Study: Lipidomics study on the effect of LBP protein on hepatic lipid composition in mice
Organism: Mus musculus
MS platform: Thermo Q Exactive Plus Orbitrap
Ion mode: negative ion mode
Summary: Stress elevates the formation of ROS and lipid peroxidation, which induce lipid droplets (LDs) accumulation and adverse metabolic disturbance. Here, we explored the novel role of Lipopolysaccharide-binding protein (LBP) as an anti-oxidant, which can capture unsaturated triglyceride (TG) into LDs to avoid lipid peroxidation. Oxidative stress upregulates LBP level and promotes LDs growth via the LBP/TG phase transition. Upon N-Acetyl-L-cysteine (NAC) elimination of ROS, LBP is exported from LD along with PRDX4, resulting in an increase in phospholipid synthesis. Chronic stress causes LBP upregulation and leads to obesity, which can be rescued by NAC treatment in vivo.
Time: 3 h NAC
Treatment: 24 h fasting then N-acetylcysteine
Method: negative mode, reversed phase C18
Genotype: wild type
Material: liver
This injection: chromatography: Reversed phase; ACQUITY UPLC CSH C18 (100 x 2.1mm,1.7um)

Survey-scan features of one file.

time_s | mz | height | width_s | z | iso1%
356 | 935.506 | 1.5e5 | 10 | - | -
356 | 772.513 | 1.5e5 | 10 | - | -
356 | 635.414 | 8.5e4 | 6 | - | -
357 | 676.475 | 2.4e5 | 6 | 1 | 48
357 | 309.280 | 1.6e5 | 7 | - | -
357 | 496.213 | 1.3e5 | 7 | - | -
357 | 572.436 | 1.3e5 | 7 | - | -
357 | 407.211 | 1.2e5 | 6 | - | -
357 | 425.200 | 9.7e4 | 4 | - | -
357 | 548.378 | 9.0e4 | 11 | - | -
357 | 609.401 | 6.9e4 | 11 | - | -
357 | 438.208 | 6.3e4 | 11 | - | -
357 | 487.160 | 6.3e4 | 7 | - | -
359 | 454.203 | 2.3e5 | 8 | 1 | 39
359 | 1000.618 | 1.5e5 | 7 | 1 | 57
359 | 816.540 | 1.2e5 | 15 | - | -
359 | 1015.448 | 1.2e5 | 10 | 1 | 49
359 | 844.567 | 9.0e4 | 24 | - | -
359 | 669.442 | 7.8e4 | 17 | - | -
359 | 1151.424 | 7.6e4 | 8 | - | -
360 | 953.479 | 4.4e5 | 13 | 1 | 64
360 | 204.376 | 3.9e5 | 10 | 2 | 15
360 | 1021.465 | 2.3e5 | 13 | 1 | 65
360 | 1075.583 | 2.1e5 | 8 | 1 | 81
360 | 204.627 | 1.9e5 | 10 | - | -
360 | 1636.010 | 1.7e5 | 7 | 1 | 80
360 | 204.382 | 1.6e5 | 10 | - | -
360 | 947.460 | 1.3e5 | 10 | - | -
360 | 875.461 | 1.2e5 | 10 | 1 | 49
360 | 917.426 | 1.1e5 | 8 | 1 | 43
360 | 1089.452 | 1.1e5 | 13 | 1 | 77
360 | 916.421 | 1.0e5 | 6 | - | -
360 | 902.479 | 1.0e5 | 10 | - | -
360 | 1083.436 | 8.3e4 | 10 | 1 | 66
360 | 204.633 | 8.1e4 | 10 | - | -
360 | 1029.593 | 7.9e4 | 10 | 1 | 86
360 | 959.433 | 7.9e4 | 6 | - | -
360 | 901.465 | 7.6e4 | 8 | - | -
360 | 307.036 | 6.2e4 | 104 | - | -
361 | 579.391 | 2.1e5 | 10 | 1 | 46
361 | 590.446 | 1.5e5 | 8 | 1 | 36
361 | 754.504 | 1.1e5 | 18 | - | -
364 | 619.310 | 3.6e5 | 7 | 1 | 44
364 | 779.509 | 1.8e5 | 10 | - | -
364 | 459.327 | 1.7e5 | 8 | 1 | 31
364 | 781.419 | 9.9e4 | 18 | 1 | 48
364 | 780.407 | 7.8e4 | 25 | - | -
364 | 855.505 | 7.4e4 | 4 | - | -
366 | 573.320 | 1.2e5 | 7 | - | -
366 | 798.528 | 1.2e5 | 8 | 1 | 38
366 | 822.527 | 9.1e4 | 18 | - | -
366 | 672.449 | 7.9e4 | 7 | - | -
367 | 651.448 | 5.6e5 | 11 | - | -
367 | 668.440 | 1.9e5 | 19 | - | -
367 | 765.426 | 1.8e5 | 13 | 1 | 69
367 | 719.435 | 8.0e4 | 12 | 1 | 49
368 | 790.568 | 1.1e5 | 7 | 1 | 52
368 | 918.545 | 7.0e4 | 11 | 1 | 69
370 | 743.487 | 3.2e5 | 14 | 1 | 39
370 | 832.538 | 1.7e5 | 7 | 1 | 56
370 | 667.443 | 1.3e5 | 24 | - | -
370 | 925.517 | 8.6e4 | 85 | - | -
370 | 900.528 | 6.1e4 | 7 | - | -
371 | 607.422 | 2.3e5 | 8 | 1 | 40
371 | 779.404 | 1.2e5 | 25 | - | -
371 | 860.567 | 1.1e5 | 8 | 1 | 46
371 | 597.393 | 1.1e5 | 8 | 1 | 35
371 | 1124.376 | 8.7e4 | 58 | - | -
371 | 1122.379 | 7.0e4 | 50 | - | -
373 | 776.498 | 1.2e5 | 8 | 1 | 51
373 | 756.518 | 7.7e4 | 8 | - | -
374 | 636.461 | 1.0e5 | 12 | - | -
374 | 1126.374 | 7.2e4 | 68 | 1 | 34
375 | 610.446 | 2.1e5 | 10 | 1 | 40
375 | 638.441 | 9.4e4 | 8 | 1 | 39
377 | 861.490 | 4.6e5 | 8 | 1 | 48
377 | 929.478 | 1.7e5 | 10 | 1 | 49
377 | 997.467 | 1.0e5 | 8 | 1 | 40
377 | 763.409 | 8.4e4 | 21 | 1 | 60
378 | 843.519 | 7.9e5 | 15 | 1 | 54
378 | 935.506 | 2.7e5 | 8 | 1 | 53
378 | 619.422 | 1.3e5 | 10 | 1 | 42
378 | 1003.492 | 8.9e4 | 7 | 1 | 54
378 | 805.504 | 7.6e4 | 7 | - | -
378 | 609.395 | 7.0e4 | 7 | - | -
378 | 1065.456 | 6.5e4 | 8 | 1 | 65
378 | 216.880 | 6.2e4 | 7 | - | -
380 | 723.499 | 1.4e5 | 7 | 1 | 59
380 | 662.464 | 1.3e5 | 8 | 1 | 36
380 | 549.220 | 7.1e4 | 6 | - | -
381 | 842.556 | 4.8e5 | 14 | 1 | 40
381 | 866.555 | 4.6e5 | 11 | 1 | 45
381 | 699.433 | 2.2e5 | 12 | 1 | 46
381 | 520.377 | 2.1e5 | 8 | 1 | 30
381 | 887.506 | 7.7e4 | 8 | 1 | 51
382 | 616.462 | 1.8e5 | 16 | 1 | 40
382 | 858.552 | 1.1e5 | 13 | 1 | 49
382 | 546.393 | 8.9e4 | 8 | 1 | 31
384 | 767.487 | 1.9e5 | 8 | 1 | 50
385 | 459.327 | 4.3e5 | 8 | 1 | 40
385 | 746.498 | 2.1e5 | 7 | 1 | 34
385 | 506.336 | 6.5e4 | 8 | - | -
386 | 837.490 | 7.0e5 | 7 | 1 | 43
386 | 905.477 | 2.3e5 | 8 | 1 | 44
386 | 973.463 | 1.2e5 | 7 | 1 | 45
386 | 827.461 | 7.1e4 | 6 | - | -
386 | 967.449 | 6.2e4 | 7 | - | -
388 | 841.503 | 1.7e5 | 8 | 1 | 53
388 | 791.487 | 1.0e5 | 10 | 1 | 65
388 | 1041.452 | 6.8e4 | 7 | 1 | 54
389 | 905.520 | 6.5e5 | 7 | 1 | 56
389 | 731.398 | 2.0e5 | 7 | 1 | 47
389 | 617.422 | 1.9e5 | 7 | 1 | 34
389 | 548.409 | 1.7e5 | 8 | 1 | 34
389 | 607.392 | 1.3e5 | 7 | 1 | 37
389 | 917.541 | 1.2e5 | 11 | 1 | 49
389 | 896.546 | 9.8e4 | 11 | 1 | 53
389 | 847.533 | 9.7e4 | 13 | - | -
389 | 634.411 | 8.0e4 | 7 | 1 | 55
391 | 522.393 | 5.3e5 | 10 | 1 | 34
391 | 901.546 | 4.4e5 | 13 | 1 | 45
391 | 757.414 | 1.4e5 | 7 | 1 | 46
391 | 643.438 | 1.2e5 | 7 | 1 | 43
391 | 685.409 | 1.1e5 | 7 | 1 | 44
391 | 549.220 | 8.4e4 | 11 | 1 | 47
391 | 633.408 | 7.2e4 | 7 | - | -
392 | 686.465 | 1.0e5 | 7 | - | -
392 | 711.425 | 8.9e4 | 7 | 1 | 49
393 | 777.389 | 1.6e5 | 7 | 1 | 57
393 | 911.506 | 1.2e5 | 7 | 1 | 54
393 | 898.545 | 6.7e4 | 14 | 1 | 57
395 | 778.503 | 5.4e5 | 19 | 1 | 48
395 | 822.530 | 4.2e5 | 8 | 1 | 49
396 | 397.205 | 1.8e5 | 7 | 1 | 36
396 | 442.203 | 1.1e5 | 7 | - | -
396 | 426.208 | 6.3e4 | 7 | - | -
398 | 754.503 | 1.3e5 | 15 | - | -
398 | 832.506 | 8.9e4 | 8 | - | -
399 | 818.556 | 1.4e5 | 24 | 1 | 47
399 | 937.522 | 8.4e4 | 7 | 1 | 60
400 | 621.438 | 5.1e5 | 7 | 1 | 44
400 | 611.409 | 2.5e5 | 7 | 1 | 39
400 | 745.470 | 8.7e4 | 6 | - | -
402 | 683.438 | 3.7e5 | 8 | 1 | 49
402 | 797.415 | 2.2e5 | 7 | 1 | 49
402 | 949.511 | 8.6e4 | 8 | 1 | 45
403 | 817.503 | 5.9e5 | 10 | 1 | 45
403 | 855.504 | 5.8e5 | 7 | 1 | 47
403 | 747.415 | 1.2e5 | 11 | 1 | 56
403 | 830.498 | 8.2e4 | 31 | - | -
403 | 755.507 | 6.6e4 | 15 | - | -
405 | 795.519 | 8.4e5 | 11 | 1 | 57
405 | 804.519 | 2.2e5 | 10 | 1 | 48
405 | 858.552 | 1.7e5 | 8 | 1 | 54
405 | 623.409 | 1.1e5 | 11 | 1 | 35
405 | 650.429 | 1.1e5 | 14 | - | -
405 | 862.582 | 1.1e5 | 14 | - | -
405 | 781.523 | 7.2e4 | 20 | - | -
405 | 757.501 | 6.9e4 | 8 | - | -
405 | 633.438 | 6.2e4 | 25 | 1 | 50
406 | 699.433 | 9.7e5 | 7 | 1 | 43
406 | 813.411 | 3.0e5 | 8 | 1 | 58
406 | 767.421 | 2.0e5 | 7 | 1 | 39
406 | 716.423 | 1.8e5 | 7 | 1 | 48
406 | 689.403 | 1.7e5 | 8 | 1 | 41
406 | 767.486 | 1.3e5 | 8 | 1 | 64
407 | 604.462 | 1.9e5 | 7 | 1 | 36
407 | 693.495 | 1.7e5 | 14 | 1 | 52
407 | 846.586 | 1.4e5 | 7 | 1 | 48
407 | 808.493 | 1.1e5 | 13 | 1 | 56
407 | 717.468 | 9.4e4 | 7 | 1 | 41
407 | 424.156 | 6.3e4 | 67 | - | -
407 | 759.480 | 6.3e4 | 15 | - | -
409 | 872.545 | 5.7e5 | 15 | 1 | 55
410 | 917.541 | 1.6e5 | 10 | 1 | 58
410 | 1023.481 | 1.4e5 | 9 | 1 | 47
410 | 752.453 | 1.2e5 | 11 | 1 | 50
410 | 736.456 | 8.7e4 | 10 | - | -
410 | 810.411 | 6.8e4 | 8 | - | -
410 | 1091.469 | 6.2e4 | 11 | 1 | 59
412 | 887.503 | 6.7e5 | 8 | 1 | 50
412 | 842.556 | 6.5e5 | 8 | 1 | 44
412 | 955.494 | 2.8e5 | 8 | 1 | 48
412 | 780.518 | 1.9e5 | 33 | - | -
412 | 204.880 | 1.7e5 | 8 | - | -
412 | 205.130 | 8.3e4 | 8 | - | -
412 | 204.886 | 7.0e4 | 8 | - | -
412 | 877.477 | 6.8e4 | 8 | 1 | 85
413 | 857.519 | 8.7e5 | 8 | 1 | 56
413 | 758.476 | 1.3e5 | 14 | - | -
413 | 840.540 | 1.2e5 | 6 | 1 | 45
414 | 866.555 | 2.9e5 | 13 | 1 | 49
414 | 903.558 | 1.7e5 | 13 | 1 | 59
414 | 806.535 | 1.4e5 | 18 | 1 | 52
414 | 913.522 | 1.2e5 | 7 | 1 | 59
414 | 864.542 | 8.0e4 | 6 | 1 | 58
414 | 730.503 | 6.4e4 | 10 | 1 | 64
414 | 701.424 | 6.3e4 | 5 | - | -
416 | 743.487 | 8.9e5 | 8 | 1 | 45
416 | 1370.780 | 8.2e5 | 7 | 1 | 61
416 | 652.457 | 5.0e5 | 10 | 1 | 38
416 | 681.422 | 2.1e5 | 7 | 1 | 51
416 | 870.587 | 1.6e5 | 8 | 1 | 53
416 | 886.583 | 1.4e5 | 8 | 1 | 56
416 | 383.317 | 7.3e4 | 7 | - | -
416 | 1438.767 | 7.1e4 | 8 | 1 | 60
419 | 793.503 | 7.6e5 | 10 | 1 | 79
419 | 990.549 | 1.3e5 | 7 | 1 | 51
420 | 784.493 | 8.2e5 | 14 | 1 | 47
420 | 901.546 | 5.6e5 | 7 | 1 | 57
420 | 846.587 | 1.3e5 | 7 | 1 | 58
420 | 866.515 | 1.2e5 | 10 | - | -
420 | 773.518 | 1.1e5 | 7 | - | -
420 | 899.529 | 7.7e4 | 7 | - | -
420 | 738.508 | 7.6e4 | 7 | - | -
420 | 907.538 | 7.1e4 | 8 | 1 | 50
420 | 852.480 | 7.1e4 | 7 | - | -
421 | 446.377 | 9.8e5 | 7 | 1 | 33
421 | 869.534 | 6.5e5 | 7 | 1 | 52
421 | 916.533 | 2.4e5 | 7 | - | -
421 | 920.597 | 1.1e5 | 6 | 1 | 46
421 | 767.487 | 1.0e5 | 8 | 1 | 61
421 | 984.520 | 8.1e4 | 7 | 1 | 59
423 | 831.503 | 3.6e5 | 7 | 1 | 49
423 | 381.337 | 1.4e5 | 13 | 1 | 23
423 | 704.450 | 7.4e4 | 6 | 1 | 44
423 | 756.462 | 6.8e4 | 7 | 1 | 58
423 | 892.574 | 6.5e4 | 7 | 1 | 51
424 | 355.322 | 2.0e5 | 13 | 1 | 24
424 | 732.463 | 8.4e4 | 7 | - | -
424 | 758.535 | 8.3e4 | 7 | - | -
424 | 810.553 | 7.9e4 | 10 | 1 | 53
426 | 734.478 | 2.4e5 | 8 | 1 | 50
426 | 889.521 | 1.5e5 | 8 | - | -
426 | 754.503 | 1.5e5 | 11 | 1 | 59
426 | 1151.707 | 9.5e4 | 7 | 1 | 77
427 | 816.541 | 7.9e5 | 8 | 1 | 51
427 | 863.504 | 2.7e5 | 7 | 1 | 55
427 | 931.493 | 1.3e5 | 5 | 1 | 51
427 | 630.478 | 1.0e5 | 10 | 1 | 33
428 | 719.535 | 1.1e6 | 8 | 1 | 45
428 | 778.505 | 3.5e5 | 11 | 1 | 51
428 | 890.519 | 2.0e5 | 10 | 1 | 53
428 | 776.488 | 1.5e5 | 7 | 1 | 46
428 | 958.507 | 1.0e5 | 7 | 1 | 38
430 | 745.503 | 6.7e5 | 8 | 1 | 46
430 | 681.422 | 3.2e5 | 7 | 1 | 49
430 | 905.477 | 2.0e5 | 7 | 1 | 58
430 | 973.466 | 9.0e4 | 6 | 1 | 74
430 | 879.503 | 8.1e4 | 6 | 1 | 47
430 | 749.408 | 7.5e4 | 6 | - | -
430 | 698.412 | 7.2e4 | 6 | 1 | 59
431 | 837.489 | 6.1e5 | 7 | 1 | 48
431 | 949.508 | 2.9e5 | 7 | 1 | 46
431 | 902.545 | 2.4e5 | 8 | - | -
431 | 712.428 | 2.3e5 | 7 | 1 | 47
431 | 866.556 | 1.6e5 | 10 | 1 | 50
431 | 1017.495 | 8.6e4 | 7 | 1 | 70
431 | 855.507 | 8.4e4 | 8 | - | -
431 | 564.404 | 7.6e4 | 8 | - | -
431 | 220.380 | 7.2e4 | 7 | - | -
432 | 892.532 | 4.1e5 | 8 | 1 | 49
432 | 782.534 | 2.6e5 | 8 | 1 | 42
432 | 960.521 | 1.6e5 | 7 | 1 | 44
432 | 206.136 | 8.3e4 | 6 | - | -
432 | 814.519 | 8.1e4 | 11 | - | -
434 | 780.519 | 2.6e5 | 10 | 1 | 41
434 | 722.498 | 1.2e5 | 7 | 1 | 42
434 | 1028.509 | 6.3e4 | 15 | - | -
435 | 902.495 | 1.6e5 | 7 | 1 | 53
435 | 1253.773 | 1.3e5 | 6 | 1 | 81
435 | 810.529 | 1.3e5 | 8 | 1 | 52
435 | 970.482 | 6.4e4 | 6 | - | -
436 | 655.422 | 7.0e5 | 6 | 1 | 48
436 | 966.549 | 3.5e5 | 7 | 1 | 54
436 | 701.427 | 2.1e5 | 6 | 1 | 36
436 | 804.519 | 1.5e5 | 8 | - | -
436 | 904.602 | 1.5e5 | 7 | 1 | 59
436 | 619.385 | 1.2e5 | 7 | - | -
436 | 1243.743 | 1.1e5 | 6 | 1 | 79
436 | 1034.536 | 1.0e5 | 8 | 1 | 66
436 | 212.136 | 8.3e4 | 8 | - | -
436 | 758.535 | 7.7e4 | 8 | 1 | 59
436 | 788.524 | 6.7e4 | 18 | - | -
436 | 224.640 | 6.2e4 | 7 | - | -
438 | 632.494 | 7.1e5 | 7 | 1 | 40
438 | 839.505 | 5.7e5 | 7 | 1 | 38
438 | 907.536 | 3.7e5 | 8 | 1 | 65
438 | 916.533 | 3.4e5 | 10 | 1 | 57
438 | 710.478 | 1.9e5 | 8 | 1 | 45
438 | 607.423 | 1.4e5 | 7 | 1 | 32
438 | 984.520 | 1.3e5 | 11 | 1 | 42
438 | 907.492 | 1.3e5 | 8 | 1 | 59
439 | 760.493 | 1.1e6 | 7 | 1 | 43
439 | 816.518 | 3.6e5 | 6 | 1 | 50
439 | 792.582 | 1.5e5 | 6 | 1 | 50
441 | 1135.709 | 4.0e5 | 6 | 1 | 68
441 | 411.221 | 1.5e5 | 7 | - | -
441 | 728.488 | 1.2e5 | 7 | - | -
441 | 829.481 | 1.0e5 | 10 | - | -
441 | 456.219 | 8.6e4 | 6 | - | -
441 | 894.587 | 8.1e4 | 8 | 1 | 46
442 | 871.550 | 9.2e5 | 6 | 1 | 49
442 | 778.503 | 3.3e5 | 12 | 1 | 46
442 | 526.448 | 1.6e5 | 7 | 1 | 42
442 | 924.577 | 1.4e5 | 6 | 1 | 56
442 | 789.517 | 8.9e4 | 18 | 1 | 64
442 | 731.488 | 8.6e4 | 8 | - | -
442 | 437.236 | 6.6e4 | 6 | - | -
444 | 839.537 | 2.8e5 | 8 | 1 | 55
444 | 847.551 | 2.7e5 | 14 | - | -
444 | 748.513 | 1.9e5 | 10 | 1 | 41
444 | 749.549 | 8.6e4 | 7 | 1 | 52
444 | 833.536 | 7.7e4 | 8 | - | -
444 | 896.468 | 7.1e4 | 8 | - | -
445 | 809.504 | 6.9e4 | 14 | - | -
446 | 866.516 | 1.8e5 | 7 | 1 | 64
446 | 786.531 | 7.7e4 | 11 | - | -
448 | 993.493 | 3.8e5 | 7 | 1 | 53
448 | 712.429 | 2.3e5 | 5 | - | -
448 | 491.359 | 1.6e5 | 65 | 1 | 32
448 | 987.477 | 1.5e5 | 8 | 1 | 53
448 | 1061.485 | 1.2e5 | 7 | - | -
448 | 861.490 | 9.6e4 | 7 | - | -
449 | 214.380 | 9.3e5 | 8 | 2 | 15
449 | 1716.044 | 5.7e5 | 5 | 1 | 130
449 | 1119.716 | 5.2e5 | 5 | 1 | 73
449 | 214.631 | 4.7e5 | 8 | - | -
449 | 214.386 | 4.0e5 | 8 | 2 | 18
449 | 957.445 | 3.6e5 | 5 | 1 | 70
449 | 933.625 | 2.8e5 | 5 | 1 | 57
449 | 232.931 | 2.7e5 | 7 | 1 | 22
449 | 362.875 | 2.7e5 | 22 | 1 | 34
449 | 998.447 | 2.3e5 | 5 | - | -
449 | 390.870 | 2.0e5 | 16 | 1 | 35
449 | 214.637 | 1.9e5 | 8 | - | -
449 | 812.546 | 1.6e5 | 4 | - | -
449 | 229.937 | 1.4e5 | 8 | - | -
449 | 216.006 | 8.0e4 | 44 | - | -
449 | 221.118 | 7.5e4 | 37 | - | -
450 | 1687.083 | 2.9e5 | 6 | 1 | 86
450 | 948.560 | 8.5e4 | 8 | - | -
450 | 299.919 | 8.2e4 | 22 | - | -
450 | 233.930 | 7.5e4 | 15 | - | -
450 | 757.505 | 6.4e4 | 6 | - | -
452 | 942.549 | 5.7e5 | 10 | 1 | 61
452 | 218.640 | 2.4e5 | 8 | - | -
452 | 814.537 | 1.7e5 | 7 | - | -
452 | 1010.537 | 1.2e5 | 8 | - | -
452 | 218.891 | 1.2e5 | 8 | - | -
452 | 218.647 | 1.0e5 | 14 | - | -
452 | 241.181 | 7.1e4 | 17 | - | -
453 | 804.519 | 4.8e5 | 8 | 1 | 47
453 | 864.533 | 1.3e5 | 8 | - | -
453 | 635.454 | 1.2e5 | 16 | 1 | 44
455 | 818.557 | 6.7e5 | 7 | 1 | 43
455 | 602.483 | 4.4e5 | 7 | 1 | 37
455 | 828.481 | 4.0e5 | 10 | 1 | 59
455 | 878.495 | 1.5e5 | 6 | - | -
455 | 759.518 | 1.2e5 | 12 | - | -
455 | 896.468 | 9.9e4 | 11 | - | -
456 | 951.523 | 4.7e5 | 8 | 1 | 54
456 | 816.519 | 3.6e5 | 8 | 1 | 41
456 | 220.884 | 2.9e5 | 8 | - | -
456 | 918.550 | 2.3e5 | 10 | - | -
456 | 423.348 | 1.9e5 | 7 | - | -
456 | 221.135 | 1.5e5 | 7 | - | -
456 | 220.890 | 1.2e5 | 8 | - | -
456 | 1019.510 | 1.0e5 | 12 | - | -
456 | 669.495 | 1.0e5 | 6 | - | -
456 | 206.142 | 6.3e4 | 7 | - | -
456 | 206.388 | 6.2e4 | 8 | - | -
457 | 397.332 | 4.2e5 | 8 | 1 | 27
457 | 786.530 | 2.2e5 | 7 | 1 | 29
457 | 1663.081 | 1.5e5 | 7 | - | -
457 | 771.564 | 1.0e5 | 8 | - | -
457 | 1613.062 | 8.8e4 | 7 | 1 | 137
459 | 208.380 | 3.9e5 | 7 | - | -
459 | 916.533 | 1.9e5 | 7 | 1 | 54
459 | 208.386 | 1.7e5 | 7 | - | -
459 | 870.586 | 1.4e5 | 16 | 1 | 63
459 | 638.478 | 1.3e5 | 10 | - | -
459 | 695.511 | 1.2e5 | 9 | - | -
459 | 830.533 | 9.7e4 | 10 | - | -
459 | 842.552 | 8.1e4 | 14 | - | -
459 | 1638.066 | 8.1e4 | 7 | - | -
459 | 228.160 | 7.0e4 | 8 | - | -
460 | 901.506 | 8.7e5 | 7 | 1 | 51
460 | 842.516 | 2.7e5 | 8 | 1 | 73
460 | 208.631 | 1.9e5 | 7 | - | -
460 | 969.494 | 1.9e5 | 7 | 1 | 66
460 | 907.535 | 1.1e5 | 5 | - | -
460 | 960.520 | 7.7e4 | 11 | - | -
460 | 211.097 | 7.7e4 | 84 | - | -
461 | 646.510 | 1.2e5 | 7 | - | -
463 | 873.566 | 7.7e5 | 5 | - | -
463 | 602.483 | 3.5e5 | 7 | - | -
463 | 719.487 | 2.9e5 | 8 | 1 | 39
463 | 844.571 | 8.8e4 | 7 | - | -
463 | 814.544 | 6.1e4 | 7 | - | -
